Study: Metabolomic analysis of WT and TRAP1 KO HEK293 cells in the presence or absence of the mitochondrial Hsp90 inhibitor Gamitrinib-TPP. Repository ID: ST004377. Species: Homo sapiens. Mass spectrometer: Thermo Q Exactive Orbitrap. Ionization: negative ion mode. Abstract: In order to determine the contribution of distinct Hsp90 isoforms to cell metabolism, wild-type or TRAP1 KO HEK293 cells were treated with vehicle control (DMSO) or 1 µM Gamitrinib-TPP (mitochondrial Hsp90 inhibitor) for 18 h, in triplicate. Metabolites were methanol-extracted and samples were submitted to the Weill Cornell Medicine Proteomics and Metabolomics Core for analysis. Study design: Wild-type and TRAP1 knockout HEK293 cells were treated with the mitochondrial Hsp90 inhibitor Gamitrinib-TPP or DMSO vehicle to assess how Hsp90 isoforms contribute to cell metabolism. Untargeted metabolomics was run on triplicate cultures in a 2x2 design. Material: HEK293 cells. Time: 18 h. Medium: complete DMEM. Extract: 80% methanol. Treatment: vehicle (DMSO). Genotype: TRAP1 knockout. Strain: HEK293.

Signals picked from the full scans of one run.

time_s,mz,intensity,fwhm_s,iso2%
728,287.912,4.1e4,8,-
728,320.997,3.9e4,8,-
728,340.924,3.9e4,6,-
728,166.055,3.3e4,30,-
728,330.081,3.3e4,10,-
728,336.964,3.3e4,9,-
728,136.007,3.2e4,10,-
730,232.925,2.7e5,12,-
730,235.954,1.5e5,15,-
730,156.067,8.8e4,240,-
730,204.971,7.7e4,14,-
730,336.899,6.8e4,13,-
730,310.902,5.5e4,10,-
730,345.016,4.9e4,10,-
730,282.958,3.5e4,8,-
730,276.932,3.4e4,6,-
730,299.006,3.4e4,8,-
731,253.010,1.5e5,6,-
731,181.009,1.3e5,17,-
731,360.029,6.8e4,10,-
731,248.984,6.2e4,9,-
731,187.098,4.7e4,57,-
731,142.996,4.2e4,55,-
731,155.947,3.8e4,10,-
731,258.921,2.7e4,8,-
731,218.963,2.7e4,13,-
732,156.999,1.9e5,484,-
732,425.984,1.6e5,6,-
732,201.026,1.5e5,100,-
732,162.023,6.3e4,16,-
732,256.992,5.4e4,37,-
732,335.012,5.0e4,12,-
732,157.014,3.3e4,15,-
732,151.026,2.7e4,14,-
732,153.056,2.3e4,9,-
733,130.957,2.3e5,6,-
733,175.025,1.7e5,12,-
733,88.988,1.2e5,14,-
733,220.033,1.0e5,4,-
733,103.004,9.0e4,9,-
733,132.954,8.4e4,17,-
733,131.046,8.2e4,10,-
733,130.015,6.2e4,75,-
733,136.052,4.0e4,15,-
733,190.015,3.8e4,44,-
735,231.999,2.9e5,8,-
735,253.982,1.3e5,6,-
735,118.970,1.2e5,20,-
735,348.006,7.6e4,11,-
735,174.019,7.3e4,17,-
735,164.072,7.2e4,52,-
735,115.023,6.3e4,30,-
735,274.105,5.7e4,19,-
735,140.047,3.9e4,10,-
735,165.031,3.3e4,28,-
735,329.061,3.2e4,8,-
735,122.033,3.0e4,20,-
735,84.009,2.3e4,9,-
736,174.100,2.6e5,8,-
736,171.041,6.3e4,35,-
736,142.026,4.9e4,31,-
736,255.979,4.5e4,6,-
736,368.036,4.0e4,8,-
736,259.018,3.9e4,9,-
736,196.073,3.8e4,13,-
736,185.119,3.4e4,15,-
737,278.026,2.6e5,13,-
737,99.020,2.3e5,443,-
737,96.009,1.6e5,334,-
737,140.012,1.0e5,30,-
737,393.053,8.9e4,8,-
737,157.062,8.2e4,367,-
737,294.000,8.1e4,9,-
737,144.111,6.6e4,48,-
737,135.032,6.5e4,92,-
737,415.035,6.0e4,8,-
737,120.020,5.3e4,15,-
737,156.013,3.7e4,25,-
737,220.887,3.5e4,25,-
737,102.031,3.4e4,11,-
737,70.030,2.9e4,11,-
737,90.010,2.9e4,14,-
737,118.041,2.9e4,14,-
738,256.044,2.9e5,10,-
738,243.042,2.3e5,21,-
738,196.023,2.0e5,10,-
738,207.044,9.5e4,15,-
738,172.010,4.9e4,14,-
738,440.072,4.0e4,5,-
740,253.050,1.5e5,16,-
740,123.009,7.3e4,437,-
740,382.042,6.8e4,7,-
740,315.981,6.6e4,9,-
740,418.091,6.5e4,6,-
740,429.040,5.8e4,7,-
740,237.055,5.4e4,13,-
740,144.981,4.0e4,24,-
740,169.051,3.2e4,17,-
740,387.045,2.5e4,6,-
741,407.059,2.2e5,9,-
